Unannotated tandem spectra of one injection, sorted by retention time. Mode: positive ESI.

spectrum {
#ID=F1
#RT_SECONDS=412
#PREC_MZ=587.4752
117.100 : 4
133.093 : 4
140.080 : 2
153.056 : 3
159.142 : 2
163.012 : 2
164.098 : 2
165.105 : 3
174.076 : 2
177.121 : 6
222.175 : 2
243.237 : 4
273.182 : 4
274.181 : 3
331.184 : 3
367.295 : 2
389.228 : 3
400.296 : 2
445.292 : 3
505.831 : 4
558.047 : 7
570.386 : 2
584.483 : 5
584.540 : 2
585.086 : 3
585.484 : 6
585.761 : 2
587.476 : 100
}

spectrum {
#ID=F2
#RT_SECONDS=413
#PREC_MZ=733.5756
117.095 : 10
133.090 : 9
141.173 : 6
147.108 : 5
177.119 : 12
205.152 : 6
213.123 : 5
227.133 : 5
228.159 : 6
228.181 : 7
278.231 : 5
289.227 : 5
301.746 : 5
313.213 : 5
315.193 : 5
330.255 : 6
351.756 : 6
417.273 : 5
483.344 : 5
571.531 : 4
689.144 : 5
730.201 : 5
730.438 : 5
730.619 : 6
731.002 : 5
731.522 : 5
731.850 : 12
733.575 : 100
}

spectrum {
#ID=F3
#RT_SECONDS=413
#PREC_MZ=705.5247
117.097 : 7
133.094 : 8
141.173 : 8
177.118 : 19
195.125 : 9
199.215 : 6
241.113 : 6
243.130 : 8
257.258 : 6
287.212 : 7
287.273 : 8
315.308 : 7
329.212 : 8
338.261 : 5
417.266 : 8
421.766 : 5
447.313 : 6
663.480 : 6
673.144 : 6
679.495 : 5
686.069 : 6
702.172 : 11
702.500 : 19
702.844 : 16
703.175 : 13
703.492 : 17
703.564 : 9
705.526 : 100
}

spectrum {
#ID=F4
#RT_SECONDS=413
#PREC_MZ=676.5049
105.096 : 4
129.097 : 6
133.090 : 12
141.171 : 6
157.165 : 5
166.095 : 6
186.131 : 4
207.796 : 4
221.148 : 14
243.127 : 5
249.183 : 8
268.171 : 5
276.146 : 5
283.190 : 5
287.158 : 6
321.885 : 5
345.209 : 6
387.252 : 6
497.878 : 5
505.340 : 5
529.299 : 5
551.343 : 5
605.447 : 5
648.482 : 5
674.138 : 11
674.467 : 30
674.800 : 12
676.504 : 100
}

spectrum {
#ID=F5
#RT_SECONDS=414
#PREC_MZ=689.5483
117.097 : 5
133.093 : 7
145.107 : 3
166.097 : 3
175.141 : 3
177.120 : 4
180.123 : 3
188.113 : 6
215.211 : 4
235.165 : 3
237.178 : 3
303.187 : 3
331.225 : 4
345.229 : 4
373.233 : 3
376.222 : 3
505.360 : 3
602.057 : 3
686.459 : 3
686.546 : 4
686.840 : 3
687.146 : 4
687.156 : 3
687.491 : 12
687.580 : 5
687.829 : 11
687.930 : 3
689.549 : 100
}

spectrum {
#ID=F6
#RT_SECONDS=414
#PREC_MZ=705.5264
117.099 : 9
133.093 : 12
141.170 : 10
144.084 : 7
145.095 : 5
145.129 : 6
146.100 : 7
147.112 : 5
175.137 : 6
177.121 : 17
179.124 : 5
199.105 : 5
213.124 : 7
233.191 : 6
244.241 : 5
313.203 : 5
331.217 : 5
373.230 : 5
439.221 : 6
523.908 : 5
701.420 : 5
702.180 : 12
702.501 : 30
702.848 : 8
703.162 : 5
703.569 : 13
703.811 : 7
705.526 : 100
}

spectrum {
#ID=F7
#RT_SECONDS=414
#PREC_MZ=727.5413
121.023 : 5
141.169 : 11
144.083 : 10
161.122 : 4
177.120 : 6
199.099 : 5
218.123 : 7
221.148 : 5
233.181 : 5
243.136 : 5
301.230 : 6
301.282 : 5
308.245 : 6
315.303 : 5
403.244 : 7
445.314 : 6
461.291 : 6
519.341 : 5
679.156 : 5
685.469 : 12
686.469 : 12
687.472 : 7
718.890 : 5
723.516 : 5
724.996 : 5
725.523 : 5
725.625 : 5
727.539 : 100
}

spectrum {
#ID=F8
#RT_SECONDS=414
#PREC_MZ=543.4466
102.076 : 3
109.105 : 3
113.076 : 3
133.092 : 10
142.066 : 3
145.131 : 3
161.016 : 3
203.112 : 3
211.105 : 3
220.138 : 4
263.146 : 3
272.163 : 4
277.069 : 4
319.208 : 3
330.356 : 4
338.258 : 3
345.214 : 3
350.010 : 4
370.218 : 3
449.307 : 3
455.367 : 4
461.120 : 3
474.686 : 3
523.581 : 3
540.555 : 4
541.400 : 3
541.725 : 3
543.448 : 100
}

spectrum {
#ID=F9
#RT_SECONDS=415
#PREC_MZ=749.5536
115.081 : 11
117.097 : 15
141.170 : 12
166.094 : 12
173.105 : 10
177.121 : 25
219.171 : 12
257.257 : 23
261.167 : 10
294.719 : 12
316.234 : 13
331.190 : 9
345.239 : 9
352.269 : 11
360.768 : 10
373.245 : 11
401.269 : 9
415.791 : 11
545.419 : 10
679.443 : 10
679.499 : 10
693.809 : 10
712.530 : 10
737.534 : 12
746.644 : 10
747.194 : 13
747.594 : 71
749.558 : 100
}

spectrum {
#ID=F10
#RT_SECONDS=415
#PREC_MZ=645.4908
117.092 : 4
133.086 : 5
141.168 : 3
177.113 : 10
191.131 : 3
199.095 : 3
199.134 : 3
205.141 : 3
373.224 : 4
418.255 : 3
431.263 : 4
489.303 : 3
563.381 : 3
642.503 : 3
642.945 : 3
643.129 : 4
643.439 : 7
643.494 : 4
643.769 : 6
643.945 : 3
645.492 : 100
}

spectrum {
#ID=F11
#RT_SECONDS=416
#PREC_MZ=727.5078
102.070 : 5
117.092 : 7
133.085 : 17
141.164 : 14
144.075 : 11
147.103 : 8
171.172 : 6
175.094 : 5
175.130 : 6
177.112 : 8
191.129 : 6
199.205 : 13
229.218 : 6
235.151 : 6
309.216 : 6
317.191 : 5
343.205 : 7
375.233 : 6
389.213 : 6
431.272 : 7
648.917 : 7
672.806 : 8
673.782 : 5
679.125 : 9
685.434 : 16
686.446 : 13
724.597 : 6
727.508 : 100
}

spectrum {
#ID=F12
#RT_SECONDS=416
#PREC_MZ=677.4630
133.085 : 14
141.165 : 9
144.075 : 5
151.085 : 7
177.110 : 9
191.130 : 5
199.093 : 10
205.140 : 6
213.107 : 5
227.124 : 8
257.241 : 7
279.202 : 6
308.229 : 5
329.200 : 5
387.233 : 5
431.258 : 7
438.284 : 5
457.827 : 6
509.360 : 7
527.342 : 4
533.338 : 5
621.419 : 6
633.935 : 5
673.775 : 8
674.435 : 6
674.765 : 4
675.481 : 20
677.464 : 100
}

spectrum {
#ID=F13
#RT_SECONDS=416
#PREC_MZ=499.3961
97.954 : 5
107.055 : 4
110.035 : 4
117.092 : 4
118.969 : 4
133.987 : 4
148.037 : 4
154.049 : 5
161.037 : 4
162.009 : 5
170.069 : 4
175.142 : 5
182.069 : 6
185.050 : 5
187.005 : 4
197.069 : 5
207.784 : 4
228.120 : 4
231.245 : 4
243.854 : 4
314.150 : 4
319.098 : 4
331.208 : 4
347.185 : 5
368.206 : 4
390.213 : 4
443.150 : 4
499.396 : 100
}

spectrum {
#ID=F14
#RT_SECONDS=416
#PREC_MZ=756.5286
103.072 : 5
117.090 : 9
133.084 : 14
141.165 : 8
147.101 : 6
151.084 : 8
159.129 : 5
164.109 : 5
176.134 : 6
177.118 : 4
180.108 : 7
199.210 : 5
229.213 : 5
235.155 : 6
243.122 : 6
249.192 : 6
291.745 : 4
317.188 : 5
346.222 : 4
387.237 : 6
389.259 : 5
429.160 : 5
628.397 : 6
670.945 : 5
727.508 : 5
741.487 : 5
754.502 : 5
756.526 : 100
}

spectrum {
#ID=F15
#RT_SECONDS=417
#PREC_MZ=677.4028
103.067 : 6
117.078 : 5
129.059 : 6
133.076 : 14
141.148 : 11
147.089 : 6
151.072 : 6
177.097 : 12
199.189 : 7
229.196 : 7
250.156 : 4
294.202 : 6
317.172 : 5
331.183 : 10
345.211 : 6
361.185 : 6
371.217 : 5
387.207 : 6
417.212 : 5
419.229 : 6
469.311 : 5
490.265 : 6
583.328 : 6
593.303 : 5
674.050 : 6
674.382 : 8
675.422 : 14
677.403 : 100
}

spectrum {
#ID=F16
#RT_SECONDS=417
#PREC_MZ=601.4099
133.073 : 6
141.155 : 6
144.062 : 5
147.084 : 3
161.038 : 5
167.074 : 3
175.118 : 3
205.129 : 3
213.099 : 3
215.179 : 5
218.067 : 3
280.187 : 3
284.217 : 3
387.200 : 3
415.218 : 3
417.198 : 3
489.247 : 3
519.302 : 3
533.371 : 3
563.329 : 3
599.074 : 3
599.346 : 6
599.685 : 5
601.412 : 100
}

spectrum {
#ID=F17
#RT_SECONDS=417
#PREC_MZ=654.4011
117.084 : 5
133.077 : 9
141.151 : 5
144.063 : 6
147.089 : 7
158.088 : 5
161.105 : 5
165.094 : 7
177.094 : 15
199.077 : 7
199.187 : 5
213.210 : 5
227.110 : 6
243.210 : 5
257.225 : 6
361.177 : 6
389.226 : 5
474.263 : 5
489.260 : 6
563.324 : 5
629.707 : 5
631.395 : 6
644.542 : 5
652.393 : 6
652.511 : 5
652.726 : 5
652.880 : 5
654.401 : 100
}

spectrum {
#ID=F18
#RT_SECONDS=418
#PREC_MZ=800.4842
117.083 : 8
131.076 : 4
133.074 : 11
141.151 : 8
143.079 : 5
167.084 : 5
168.090 : 7
173.082 : 5
177.098 : 9
188.091 : 5
213.090 : 5
227.070 : 5
233.151 : 6
243.206 : 5
286.198 : 5
308.699 : 6
317.161 : 5
489.273 : 5
503.271 : 5
634.379 : 5
656.853 : 5
728.430 : 5
734.957 : 8
776.104 : 5
786.254 : 6
797.446 : 5
798.109 : 5
800.484 : 100
}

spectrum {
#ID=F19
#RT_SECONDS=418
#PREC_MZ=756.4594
111.062 : 8
117.081 : 12
133.074 : 7
141.150 : 11
147.090 : 7
155.084 : 11
162.978 : 7
175.118 : 12
177.095 : 8
191.111 : 9
199.077 : 7
199.190 : 8
219.138 : 7
227.109 : 7
229.196 : 8
243.158 : 8
257.225 : 7
265.169 : 10
269.211 : 6
276.129 : 8
331.179 : 7
344.183 : 7
375.220 : 7
403.196 : 6
553.317 : 6
591.329 : 6
678.418 : 7
756.458 : 100
}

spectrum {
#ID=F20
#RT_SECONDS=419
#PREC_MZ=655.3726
103.061 : 6
133.070 : 18
144.060 : 13
166.072 : 5
175.111 : 6
177.088 : 8
192.115 : 8
205.120 : 8
213.084 : 6
221.132 : 8
227.096 : 5
235.120 : 5
301.229 : 6
315.144 : 5
319.130 : 6
373.187 : 5
387.188 : 5
445.233 : 6
487.249 : 6
491.238 : 5
499.314 : 7
601.312 : 5
652.463 : 6
652.855 : 7
653.384 : 13
653.474 : 8
653.687 : 6
655.370 : 100
}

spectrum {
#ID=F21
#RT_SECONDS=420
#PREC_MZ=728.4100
129.077 : 6
133.070 : 15
141.145 : 22
147.084 : 7
151.073 : 9
161.097 : 6
168.086 : 7
177.090 : 13
188.076 : 7
199.072 : 6
199.182 : 7
228.141 : 7
229.188 : 9
272.161 : 7
286.183 : 11
373.171 : 11
387.183 : 6
389.195 : 8
473.241 : 6
631.367 : 6
685.350 : 16
686.351 : 17
687.356 : 6
725.421 : 8
726.412 : 9
726.436 : 12
726.747 : 8
728.408 : 100
}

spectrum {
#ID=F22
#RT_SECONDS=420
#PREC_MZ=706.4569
117.088 : 8
133.081 : 10
141.158 : 5
142.160 : 4
156.099 : 3
177.105 : 4
221.151 : 4
239.127 : 3
272.186 : 4
308.215 : 4
317.181 : 3
329.238 : 3
361.276 : 3
387.214 : 6
590.860 : 4
607.367 : 7
608.370 : 5
651.411 : 3
659.439 : 4
663.434 : 3
679.432 : 3
702.766 : 7
703.445 : 3
703.506 : 30
703.989 : 3
704.507 : 17
704.603 : 4
706.458 : 100
}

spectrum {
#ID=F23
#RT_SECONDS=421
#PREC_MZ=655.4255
117.088 : 7
133.078 : 9
161.111 : 6
166.081 : 6
175.124 : 6
177.110 : 11
180.101 : 5
188.097 : 7
191.119 : 6
199.089 : 6
221.135 : 8
228.158 : 5
233.158 : 5
243.166 : 6
267.849 : 4
453.333 : 5
487.285 : 6
517.816 : 4
544.341 : 5
635.636 : 5
649.382 : 5
652.519 : 6
652.741 : 5
653.085 : 10
653.435 : 11
653.663 : 5
653.752 : 16
655.424 : 100
}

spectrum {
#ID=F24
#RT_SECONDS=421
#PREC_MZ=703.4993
117.086 : 15
133.081 : 41
141.158 : 13
161.108 : 13
168.101 : 14
177.107 : 11
177.141 : 9
183.092 : 10
221.127 : 22
250.172 : 12
257.239 : 12
274.161 : 10
361.213 : 11
387.221 : 11
402.244 : 15
547.357 : 10
615.448 : 10
682.422 : 12
683.745 : 11
699.959 : 18
700.451 : 23
700.535 : 10
700.956 : 9
701.441 : 16
701.524 : 12
701.625 : 9
701.792 : 10
703.503 : 100
}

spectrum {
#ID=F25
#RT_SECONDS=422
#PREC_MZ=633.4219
133.083 : 7
141.161 : 4
147.094 : 4
158.088 : 3
177.106 : 4
178.111 : 3
199.086 : 7
199.201 : 5
202.114 : 3
205.139 : 3
311.183 : 3
358.222 : 3
401.753 : 3
430.254 : 3
432.259 : 3
503.305 : 3
591.387 : 4
621.405 : 5
630.064 : 4
630.757 : 4
631.415 : 7
631.458 : 5
633.423 : 100
}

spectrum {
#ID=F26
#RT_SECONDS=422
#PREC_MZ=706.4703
117.089 : 5
151.079 : 5
175.132 : 6
177.108 : 4
181.203 : 4
191.127 : 4
199.090 : 7
205.143 : 6
213.102 : 4
331.199 : 4
387.229 : 7
389.203 : 4
389.239 : 4
447.279 : 4
473.282 : 5
551.312 : 9
648.101 : 4
663.438 : 4
675.463 : 4
687.440 : 8
701.530 : 4
703.115 : 4
703.448 : 6
703.516 : 13
703.781 : 5
704.122 : 4
704.519 : 10
706.475 : 100
}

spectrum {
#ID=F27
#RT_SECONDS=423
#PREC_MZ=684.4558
115.074 : 4
124.078 : 5
133.086 : 4
141.160 : 4
169.115 : 3
175.130 : 4
191.120 : 4
198.115 : 3
199.202 : 3
221.134 : 5
228.157 : 4
331.199 : 4
375.302 : 4
389.248 : 5
533.307 : 4
591.846 : 4
621.421 : 3
638.743 : 3
663.101 : 3
681.520 : 3
682.111 : 6
682.452 : 10
682.791 : 7
684.455 : 100
}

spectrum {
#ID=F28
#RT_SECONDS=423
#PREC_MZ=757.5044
124.083 : 5
133.083 : 15
141.159 : 9
144.074 : 8
155.098 : 5
157.079 : 5
171.171 : 6
177.110 : 12
199.201 : 9
215.193 : 6
221.047 : 5
227.117 : 8
233.167 : 9
238.149 : 5
285.265 : 5
331.722 : 7
359.190 : 7
445.261 : 6
448.301 : 5
605.743 : 5
713.102 : 6
732.446 : 5
755.143 : 11
755.475 : 10
755.488 : 8
755.514 : 14
755.829 : 18
757.504 : 100
}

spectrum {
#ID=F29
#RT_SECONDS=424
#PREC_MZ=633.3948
133.076 : 7
175.123 : 5
177.100 : 7
185.141 : 4
191.115 : 4
199.080 : 4
199.107 : 7
199.208 : 4
209.007 : 4
221.147 : 4
223.129 : 4
229.203 : 5
243.165 : 4
273.220 : 4
291.006 : 4
343.190 : 5
378.229 : 4
433.718 : 4
447.272 : 5
453.317 : 5
459.263 : 4
479.583 : 4
575.690 : 4
614.308 : 4
621.371 : 4
630.049 : 5
631.400 : 7
633.397 : 100
}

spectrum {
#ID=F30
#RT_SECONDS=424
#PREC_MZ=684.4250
101.053 : 4
117.082 : 9
133.078 : 7
141.047 : 3
141.153 : 5
147.091 : 3
166.078 : 5
175.125 : 3
177.099 : 3
185.141 : 3
199.080 : 3
199.112 : 4
219.106 : 4
293.054 : 3
388.205 : 3
401.224 : 3
445.244 : 3
537.251 : 4
541.229 : 5
664.078 : 4
681.416 : 4
681.480 : 3
682.079 : 6
682.423 : 9
682.753 : 6
684.427 : 100
}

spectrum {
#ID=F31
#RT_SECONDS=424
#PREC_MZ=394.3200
109.062 : 4
118.972 : 3
134.088 : 18
142.989 : 3
148.967 : 3
158.982 : 8
167.023 : 4
168.992 : 3
169.022 : 5
170.982 : 5
172.185 : 3
172.993 : 4
174.977 : 7
176.973 : 3
184.973 : 4
184.998 : 3
186.971 : 3
188.995 : 5
195.055 : 3
199.017 : 5
227.042 : 3
229.017 : 4
275.224 : 3
310.147 : 5
313.154 : 5
322.233 : 8
323.234 : 7
394.320 : 100
}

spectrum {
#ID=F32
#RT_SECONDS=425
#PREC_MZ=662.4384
103.072 : 6
113.061 : 4
117.087 : 5
133.082 : 4
147.097 : 4
171.171 : 5
177.109 : 5
199.089 : 5
249.056 : 4
331.195 : 4
358.142 : 4
359.196 : 4
387.225 : 5
403.224 : 4
429.313 : 4
444.272 : 4
523.775 : 4
614.729 : 4
620.382 : 4
651.412 : 4
658.771 : 5
659.075 : 4
659.419 : 8
659.490 : 9
659.750 : 5
660.496 : 13
660.730 : 4
662.439 : 100
}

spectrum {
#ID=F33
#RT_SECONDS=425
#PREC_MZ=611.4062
102.066 : 3
117.087 : 4
133.021 : 4
133.084 : 5
177.111 : 4
262.064 : 5
283.256 : 3
284.257 : 4
315.285 : 5
331.199 : 4
352.266 : 4
364.288 : 4
402.281 : 4
441.311 : 4
502.340 : 4
591.041 : 5
608.500 : 4
609.398 : 17
609.494 : 6
609.724 : 11
611.407 : 100
}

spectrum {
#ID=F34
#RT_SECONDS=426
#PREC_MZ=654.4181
129.071 : 12
177.106 : 17
184.883 : 12
199.088 : 13
205.141 : 16
227.173 : 11
228.164 : 14
272.189 : 18
277.158 : 11
331.196 : 16
390.237 : 11
403.223 : 17
446.264 : 11
459.279 : 11
473.327 : 14
482.303 : 16
489.290 : 12
563.353 : 12
589.397 : 19
609.415 : 12
620.409 : 11
652.471 : 15
654.425 : 100
}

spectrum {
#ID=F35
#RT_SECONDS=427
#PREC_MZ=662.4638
133.086 : 6
141.164 : 8
157.160 : 4
175.136 : 5
191.128 : 7
199.094 : 5
213.115 : 4
243.180 : 6
243.227 : 4
265.193 : 5
283.173 : 4
303.177 : 5
310.282 : 4
337.249 : 4
365.152 : 5
425.329 : 4
495.265 : 5
511.396 : 4
591.392 : 4
607.393 : 4
621.407 : 4
622.034 : 4
639.428 : 4
640.443 : 5
659.109 : 4
659.516 : 7
660.511 : 7
662.466 : 100
}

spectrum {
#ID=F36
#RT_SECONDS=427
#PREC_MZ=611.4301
133.089 : 9
177.113 : 7
178.175 : 5
189.084 : 5
213.123 : 7
247.050 : 6
274.165 : 5
307.108 : 5
355.069 : 6
367.251 : 5
389.219 : 6
411.313 : 6
417.257 : 5
431.271 : 5
566.037 : 5
590.725 : 6
608.518 : 10
609.414 : 9
609.521 : 11
609.749 : 14
609.881 : 7
609.912 : 6
611.431 : 100
}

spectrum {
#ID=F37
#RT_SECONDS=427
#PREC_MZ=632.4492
117.092 : 13
133.086 : 14
151.089 : 13
155.098 : 11
187.028 : 6
199.095 : 10
202.115 : 6
207.795 : 6
231.810 : 6
233.181 : 8
243.174 : 8
250.183 : 10
287.206 : 6
331.213 : 7
345.242 : 6
438.804 : 6
461.275 : 8
465.318 : 6
538.366 : 6
568.867 : 6
569.442 : 8
575.476 : 7
608.035 : 6
623.424 : 6
625.013 : 9
629.427 : 9
629.758 : 11
632.450 : 100
}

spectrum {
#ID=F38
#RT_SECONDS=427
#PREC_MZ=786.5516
118.096 : 3
141.165 : 3
158.094 : 6
159.114 : 4
185.186 : 4
188.101 : 3
199.210 : 4
221.138 : 4
221.164 : 5
233.176 : 6
271.217 : 3
287.207 : 3
303.180 : 3
324.192 : 3
363.680 : 3
387.239 : 4
401.256 : 3
716.064 : 4
730.498 : 3
737.547 : 4
745.184 : 3
766.196 : 4
766.844 : 3
776.983 : 4
783.554 : 3
784.555 : 7
784.871 : 5
786.549 : 100
}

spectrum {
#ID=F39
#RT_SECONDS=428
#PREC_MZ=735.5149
103.080 : 5
117.096 : 6
133.089 : 13
167.120 : 5
175.138 : 5
177.119 : 12
187.115 : 8
199.203 : 6
215.202 : 5
219.120 : 5
249.054 : 5
287.204 : 5
294.217 : 5
332.168 : 5
359.209 : 8
462.270 : 5
629.918 : 5
682.133 : 5
682.799 : 6
688.465 : 9
688.795 : 10
732.145 : 6
732.487 : 6
732.527 : 6
732.834 : 8
733.149 : 9
733.554 : 11
735.513 : 100
}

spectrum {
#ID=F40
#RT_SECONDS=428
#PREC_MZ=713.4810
102.065 : 3
117.089 : 9
141.161 : 4
173.066 : 3
199.088 : 5
199.197 : 4
203.074 : 3
257.243 : 3
268.148 : 3
272.193 : 4
275.139 : 3
323.222 : 3
344.215 : 3
387.231 : 3
419.247 : 4
445.276 : 4
459.278 : 4
533.332 : 5
669.102 : 4
673.779 : 3
678.970 : 3
679.442 : 4
688.784 : 4
694.209 : 3
711.423 : 4
711.446 : 5
711.498 : 9
713.482 : 100
}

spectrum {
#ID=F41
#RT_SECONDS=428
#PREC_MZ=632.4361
133.084 : 18
135.105 : 8
155.099 : 9
162.986 : 9
175.056 : 8
175.130 : 10
177.111 : 10
205.142 : 12
258.881 : 9
273.188 : 9
305.086 : 9
331.204 : 14
360.204 : 9
431.355 : 9
445.267 : 8
462.715 : 8
480.399 : 8
503.313 : 8
505.320 : 10
526.331 : 8
566.295 : 8
628.750 : 10
629.079 : 10
629.751 : 10
630.090 : 12
630.740 : 9
632.436 : 100
}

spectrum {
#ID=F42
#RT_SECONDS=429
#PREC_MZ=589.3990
117.157 : 7
133.085 : 20
165.100 : 7
173.097 : 8
189.081 : 6
191.024 : 8
199.105 : 7
203.096 : 14
207.039 : 6
212.092 : 7
221.806 : 6
237.131 : 6
247.052 : 11
285.123 : 7
306.091 : 6
375.244 : 7
415.271 : 6
417.237 : 14
432.962 : 6
449.673 : 7
450.715 : 6
463.289 : 7
466.838 : 6
563.381 : 11
566.377 : 8
585.398 : 7
587.441 : 14
589.400 : 100
}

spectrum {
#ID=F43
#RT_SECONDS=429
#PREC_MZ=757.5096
141.164 : 4
147.047 : 4
151.080 : 4
194.117 : 4
199.093 : 7
214.147 : 4
221.159 : 6
228.164 : 4
241.809 : 4
257.194 : 6
273.161 : 4
287.697 : 4
303.168 : 5
352.264 : 4
365.140 : 4
527.375 : 5
637.353 : 6
650.334 : 4
657.415 : 4
691.729 : 4
703.463 : 4
736.813 : 5
754.145 : 4
754.718 : 4
755.503 : 9
755.730 : 5
755.831 : 13
757.511 : 100
}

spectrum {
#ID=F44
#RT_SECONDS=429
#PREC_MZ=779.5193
117.089 : 16
147.100 : 10
151.086 : 6
161.114 : 8
187.105 : 6
199.202 : 11
201.110 : 6
205.140 : 7
209.026 : 7
227.127 : 7
227.179 : 12
238.897 : 6
243.177 : 8
243.229 : 9
257.245 : 8
264.195 : 7
272.147 : 7
309.211 : 7
331.710 : 7
511.831 : 7
512.271 : 7
708.094 : 6
713.497 : 8
713.991 : 8
714.482 : 6
751.495 : 10
777.528 : 8
779.518 : 100
}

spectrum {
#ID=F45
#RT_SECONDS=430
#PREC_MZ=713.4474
109.068 : 4
133.077 : 5
177.100 : 3
188.982 : 5
199.080 : 5
215.187 : 6
228.149 : 3
229.199 : 4
233.117 : 5
257.170 : 4
279.698 : 4
303.156 : 5
307.084 : 4
317.173 : 5
343.191 : 4
410.259 : 3
453.325 : 4
525.398 : 3
547.324 : 6
569.408 : 5
609.799 : 4
655.870 : 4
673.400 : 5
674.184 : 4
679.416 : 5
693.405 : 4
711.463 : 13
713.447 : 100
}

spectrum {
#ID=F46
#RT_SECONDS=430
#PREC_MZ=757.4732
117.085 : 6
133.076 : 6
141.154 : 10
144.070 : 6
146.084 : 4
166.082 : 4
175.106 : 7
175.124 : 4
218.022 : 6
247.039 : 4
255.146 : 4
301.198 : 6
326.189 : 4
367.727 : 7
371.204 : 6
374.193 : 5
403.213 : 4
434.240 : 4
563.340 : 5
659.101 : 4
670.021 : 4
707.403 : 5
730.921 : 4
731.921 : 5
755.450 : 8
755.481 : 10
755.798 : 8
757.470 : 100
}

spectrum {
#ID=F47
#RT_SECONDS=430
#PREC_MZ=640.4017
111.066 : 6
141.151 : 7
158.952 : 6
161.104 : 8
191.114 : 9
198.104 : 6
243.215 : 11
256.186 : 5
283.245 : 15
284.249 : 5
311.272 : 13
361.189 : 5
447.218 : 6
487.303 : 7
547.012 : 6
560.346 : 5
593.099 : 6
638.048 : 6
638.407 : 6
638.483 : 6
640.403 : 100
}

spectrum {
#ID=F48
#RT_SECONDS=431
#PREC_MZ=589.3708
129.084 : 7
138.023 : 6
152.039 : 6
153.046 : 7
185.139 : 7
191.009 : 9
194.991 : 6
195.130 : 6
196.064 : 9
199.083 : 13
205.131 : 6
250.853 : 6
256.049 : 7
279.060 : 6
286.070 : 6
290.132 : 7
367.106 : 6
403.202 : 8
429.762 : 6
436.416 : 7
448.711 : 6
453.253 : 6
504.283 : 6
565.770 : 6
581.333 : 6
586.018 : 6
586.341 : 9
589.370 : 100
}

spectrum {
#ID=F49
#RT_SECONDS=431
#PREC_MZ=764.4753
133.077 : 9
141.153 : 8
145.115 : 7
199.137 : 6
227.117 : 7
247.033 : 6
257.173 : 8
273.227 : 6
290.857 : 5
294.898 : 6
309.688 : 5
340.226 : 5
343.182 : 6
353.961 : 5
393.283 : 5
435.837 : 5
447.262 : 6
455.300 : 5
589.382 : 7
722.766 : 8
728.483 : 5
735.469 : 5
737.463 : 7
759.740 : 5
761.514 : 6
762.486 : 11
762.522 : 9
764.476 : 100
}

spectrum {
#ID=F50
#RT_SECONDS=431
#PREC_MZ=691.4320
117.082 : 5
133.075 : 5
141.151 : 6
144.065 : 4
146.084 : 6
158.955 : 5
160.101 : 4
171.163 : 5
177.102 : 7
199.083 : 6
228.152 : 5
257.173 : 6
303.162 : 7
339.186 : 4
372.203 : 4
453.315 : 5
477.238 : 5
604.376 : 4
639.357 : 4
640.386 : 4
668.054 : 4
668.399 : 4
668.736 : 4
684.358 : 4
688.072 : 11
688.411 : 9
688.746 : 9
691.431 : 100
}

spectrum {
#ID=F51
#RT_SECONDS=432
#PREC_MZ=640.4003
141.153 : 6
166.080 : 8
177.101 : 11
199.084 : 8
212.075 : 6
227.164 : 10
243.171 : 6
283.245 : 6
284.244 : 8
302.202 : 7
306.116 : 6
311.278 : 7
313.174 : 7
331.182 : 7
362.186 : 7
406.249 : 5
408.745 : 6
615.313 : 6
638.405 : 9
638.561 : 7
640.401 : 100
}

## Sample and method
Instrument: maXis
Method: aqueous extract, maXis
Run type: blank
Title: Human dataset
Repository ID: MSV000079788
